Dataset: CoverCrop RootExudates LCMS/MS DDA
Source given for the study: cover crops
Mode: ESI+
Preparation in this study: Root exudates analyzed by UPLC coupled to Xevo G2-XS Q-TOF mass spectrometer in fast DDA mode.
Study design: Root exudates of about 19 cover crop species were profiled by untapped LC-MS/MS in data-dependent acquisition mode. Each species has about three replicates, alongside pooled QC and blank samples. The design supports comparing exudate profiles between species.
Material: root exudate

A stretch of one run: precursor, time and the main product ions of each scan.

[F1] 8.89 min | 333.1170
{"mz": [77.048,117.068,128.151,159.131,163.077,172.136,175.153,181.113,204.139,210.138,214.138,217.081,232.025,238.141,249.091,259.080,276.072,292.180,316.064,317.182,331.139,333.116],
 "intensity": [0.50,0.25,0.30,0.31,0.28,0.50,0.27,0.29,0.22,0.22,0.26,0.22,0.34,0.30,0.36,0.33,0.28,1.00,0.31,0.26,0.39,0.25]}

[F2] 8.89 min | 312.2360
{"mz": [88.071,88.078,240.170,266.125,272.208],
 "intensity": [1.00,0.57,0.50,0.70,0.59]}

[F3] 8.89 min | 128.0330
{"mz": [77.043,78.047,78.057,102.047,103.049,126.048],
 "intensity": [0.05,0.15,0.02,1.00,0.03,0.14]}

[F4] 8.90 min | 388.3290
{"mz": [142.159,224.237,225.240],
 "intensity": [0.15,1.00,0.13]}

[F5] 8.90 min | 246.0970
{"mz": [136.935,218.118,230.098,231.105,232.101,232.111,244.113],
 "intensity": [0.04,0.04,0.12,1.00,0.08,0.13,0.11]}

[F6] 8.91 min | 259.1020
{"mz": [129.072,132.077,132.084,142.083,143.047,143.084,143.093,153.069,155.086,156.089,157.060,157.070,157.102,165.071,166.083,167.088,171.117,172.120,181.103,199.112,200.114,245.085],
 "intensity": [0.36,0.04,0.04,0.05,0.06,0.14,0.16,0.06,0.78,0.07,0.05,0.04,0.32,0.04,0.08,0.05,0.17,0.04,0.45,1.00,0.11,0.06]}

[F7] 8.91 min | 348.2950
{"mz": [109.065,119.095,133.100,144.081,145.070,149.100,169.064,184.207,185.211,193.089,201.171,205.161,215.152,225.111,226.178,230.195,246.066,255.148,267.142,276.186,288.283,307.217],
 "intensity": [0.04,0.03,0.03,0.03,0.03,0.05,0.03,1.00,0.11,0.03,0.03,0.04,0.02,0.03,0.03,0.02,0.03,0.03,0.03,0.05,0.03,0.04]}

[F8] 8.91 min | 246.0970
{"mz": [124.086,230.097,231.105,232.105,244.111],
 "intensity": [0.04,0.07,1.00,0.08,0.06]}

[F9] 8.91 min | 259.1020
{"mz": [120.087,129.070,135.050,141.067,142.078,143.087,143.096,155.085,155.095,157.066,157.101,165.065,166.074,171.117,181.102,181.112,199.114,199.127,200.116,200.127,213.177,230.101],
 "intensity": [0.07,0.28,0.07,0.08,0.13,0.31,0.13,0.87,0.27,0.07,0.49,0.07,0.07,0.24,0.55,0.20,1.00,0.16,0.13,0.13,0.08,0.08]}

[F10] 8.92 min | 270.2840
{"mz": [123.117,131.084,159.119,171.104,184.107,184.118,185.117,186.116,186.128,198.138,199.137,200.113,212.143,212.155,213.148,213.158,214.123,214.158,215.125,215.135,228.146,252.179],
 "intensity": [0.05,0.06,0.06,0.10,0.04,0.07,0.10,0.04,0.05,0.04,0.05,0.10,0.22,0.05,0.08,0.08,1.00,0.06,0.12,0.06,0.05,0.05]}

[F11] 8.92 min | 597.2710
{"mz": [110.034,123.042,210.088,211.091,309.121,309.133,310.141,311.146,312.158,368.177,409.198,411.191,411.207,411.223,497.236,557.286],
 "intensity": [0.09,0.03,1.00,0.06,0.02,0.12,0.03,0.15,0.02,0.02,0.02,0.04,0.03,0.04,0.02,0.03]}

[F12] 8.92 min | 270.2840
{"mz": [71.088,133.107,135.117,144.079,149.134,171.103,171.113,184.115,185.122,196.121,199.139,200.106,200.115,200.142,212.140,212.151,213.149,214.123,214.157,215.127,226.121,228.139],
 "intensity": [0.05,0.03,0.06,0.04,0.03,0.04,0.05,0.06,0.10,0.05,0.05,0.12,0.09,0.04,0.07,0.11,0.17,1.00,0.05,0.12,0.04,0.06]}

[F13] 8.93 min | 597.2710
{"mz": [110.037,210.087,211.089,309.132,310.138,311.145,311.161,409.193,411.197,497.236],
 "intensity": [0.08,1.00,0.04,0.31,0.06,0.16,0.06,0.03,0.03,0.05]}

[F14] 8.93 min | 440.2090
{"mz": [135.118,145.104,208.126,219.079,225.033,274.147,276.177,281.165,311.210,317.156,328.198,329.203,329.216,348.175,357.147,358.145,358.154,359.147,363.215,367.178,422.410,423.248],
 "intensity": [0.85,1.00,0.36,0.34,0.43,0.48,0.44,0.49,0.58,0.42,0.38,0.35,0.43,0.35,0.36,0.82,0.44,0.69,0.65,0.68,0.47,0.44]}

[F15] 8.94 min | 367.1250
{"mz": [100.077,100.084,141.975,141.987,149.106,152.061,153.074,168.033,170.068,171.077,186.109,215.025,229.104,233.031,233.048,251.044,267.163,309.072,322.309,327.080,327.175],
 "intensity": [0.03,0.05,0.02,0.02,0.02,0.02,0.10,0.03,0.02,0.02,0.02,0.08,0.04,0.05,0.03,0.07,0.03,0.04,0.03,1.00,0.04]}

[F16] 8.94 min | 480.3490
{"mz": [93.071,121.102,126.125,136.064,149.072,149.096,152.143,152.153,153.147,304.176,316.264,317.270,335.749,377.199,399.172,421.353,437.258,437.286,441.186,445.293,463.234,463.288],
 "intensity": [0.06,0.04,0.04,0.04,0.06,0.03,0.08,0.10,0.03,0.03,1.00,0.15,0.03,0.04,0.03,0.03,0.03,0.04,0.04,0.07,0.03,0.03]}

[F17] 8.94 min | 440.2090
{"mz": [83.094,192.115,199.161,217.154,225.125,231.057,237.120,275.220,276.177,285.113,293.101,293.203,315.116,315.133,317.146,348.217,358.149,367.149,385.197,399.156,411.269,422.321],
 "intensity": [0.35,0.32,0.27,0.26,0.30,0.36,0.28,0.23,0.36,0.26,0.28,0.50,1.00,0.53,0.35,0.26,0.29,0.55,0.29,0.32,0.29,0.26]}

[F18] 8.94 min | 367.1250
{"mz": [135.087,147.083,148.119,157.108,165.056,175.110,186.097,192.084,193.119,214.105,215.020,215.030,224.133,233.040,246.161,251.041,251.057,298.089,320.205,327.080,327.202,328.084],
 "intensity": [0.03,0.03,0.04,0.05,0.03,0.03,0.03,0.04,0.03,0.03,0.06,0.05,0.06,0.06,0.04,0.04,0.04,0.04,0.03,1.00,0.04,0.03]}

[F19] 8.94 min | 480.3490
{"mz": [149.068,149.093,152.135,152.142,175.119,191.082,191.139,196.140,199.076,241.161,249.171,252.093,261.120,273.153,280.279,316.266,317.144,317.270,381.086,434.219,435.321,463.316],
 "intensity": [0.04,0.05,0.08,0.23,0.05,0.05,0.05,0.05,0.04,0.04,0.05,0.07,0.05,0.04,0.06,1.00,0.04,0.15,0.05,0.11,0.07,0.06]}

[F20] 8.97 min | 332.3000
{"mz": [58.066,91.055,92.059,240.269,241.266,241.276],
 "intensity": [0.02,0.77,0.03,1.00,0.04,0.12]}

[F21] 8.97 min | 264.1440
{"mz": [105.073,107.090,121.102,121.107,135.081,145.101,147.114,195.126,205.156,205.168,208.108,208.118,220.111,221.119,221.134,222.125,234.127,235.135,236.143,248.139,248.149,249.158],
 "intensity": [0.05,0.08,0.07,0.05,0.05,0.06,0.05,0.06,0.05,0.11,0.17,0.09,0.09,0.44,0.13,0.09,0.10,1.00,0.08,0.06,0.05,0.08]}

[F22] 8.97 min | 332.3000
{"mz": [58.065,91.054,92.058,240.269,241.273],
 "intensity": [0.03,0.79,0.03,1.00,0.13]}

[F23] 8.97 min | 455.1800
{"mz": [127.120,138.141,148.090,175.118,189.087,215.148,217.203,230.160,237.190,259.163,287.141,299.196,311.199,323.207,339.150,344.211,350.229,355.204,367.065,391.287,399.168,414.264],
 "intensity": [0.30,0.53,0.44,0.27,0.28,0.36,0.27,0.48,0.39,0.32,0.24,0.26,1.00,0.27,0.31,0.33,0.25,0.32,0.27,0.27,0.33,0.25]}

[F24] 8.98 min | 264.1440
{"mz": [91.055,121.099,135.075,135.118,145.101,159.118,172.138,187.146,205.161,208.113,220.109,221.122,222.118,222.129,234.136,235.137,236.144,248.139,249.150,249.159,250.167,264.141],
 "intensity": [0.08,0.06,0.10,0.07,0.05,0.06,0.11,0.09,0.06,0.32,0.08,1.00,0.13,0.18,0.11,0.94,0.12,0.06,0.05,0.14,0.11,0.08]}

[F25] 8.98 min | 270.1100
{"mz": [171.104,171.115,185.118,185.125,198.129,199.133,199.142,200.109,200.151,201.117,213.152,213.161,214.122,214.132,214.160,215.128,226.130,226.156,226.168,228.140,241.095,252.173],
 "intensity": [0.24,0.16,0.10,0.12,0.19,0.12,0.14,1.00,0.09,0.11,0.22,0.12,0.80,0.24,0.10,0.13,0.12,0.12,0.09,0.25,0.15,0.09]}

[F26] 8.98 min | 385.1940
{"mz": [107.087,133.101,135.080,187.144,187.152,191.140,205.160,206.161,206.176,215.141,233.153,234.149,234.159,234.174,237.186,247.171,265.181,293.180],
 "intensity": [0.03,0.02,0.02,0.05,0.05,0.03,0.67,0.06,0.02,0.05,1.00,0.04,0.09,0.02,0.04,0.03,0.20,0.04]}

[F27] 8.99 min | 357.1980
{"mz": [121.103,123.085,135.084,147.115,149.090,149.097,159.119,173.134,177.164,187.144,187.156,205.160,206.165,215.140,233.154,234.159,247.170,261.150,265.181,275.173,293.175,317.195],
 "intensity": [0.07,0.08,0.09,0.05,0.04,0.06,0.06,0.04,0.08,0.10,0.09,0.72,0.08,0.13,1.00,0.08,0.13,0.08,0.11,0.04,0.06,0.06]}

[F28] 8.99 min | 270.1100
{"mz": [91.052,171.103,172.114,184.112,185.114,185.122,199.098,199.136,199.147,200.109,213.152,214.123,214.153,215.126,226.123,226.157,227.138,228.139,240.136,240.147,241.093,252.172],
 "intensity": [0.05,0.17,0.11,0.08,0.06,0.13,0.05,0.17,0.07,1.00,0.23,0.84,0.09,0.07,0.10,0.07,0.07,0.22,0.07,0.06,0.07,0.05]}

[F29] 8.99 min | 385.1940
{"mz": [133.103,135.089,139.077,145.105,149.109,149.135,159.117,177.162,187.148,191.150,205.159,206.163,215.145,216.149,233.154,234.158,234.170,237.193,249.104,265.180,293.175,344.229],
 "intensity": [0.03,0.03,0.04,0.03,0.03,0.04,0.03,0.05,0.13,0.03,0.83,0.13,0.23,0.03,1.00,0.12,0.05,0.04,0.03,0.11,0.05,0.07]}

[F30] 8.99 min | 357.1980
{"mz": [109.103,121.103,133.103,135.078,145.105,149.097,149.133,159.115,177.160,187.151,191.112,191.140,205.160,205.174,206.162,215.144,233.156,234.157,247.171,261.151,265.178,265.194],
 "intensity": [0.06,0.08,0.04,0.10,0.05,0.05,0.08,0.09,0.11,0.25,0.09,0.05,0.96,0.16,0.19,0.12,1.00,0.07,0.06,0.05,0.15,0.08]}
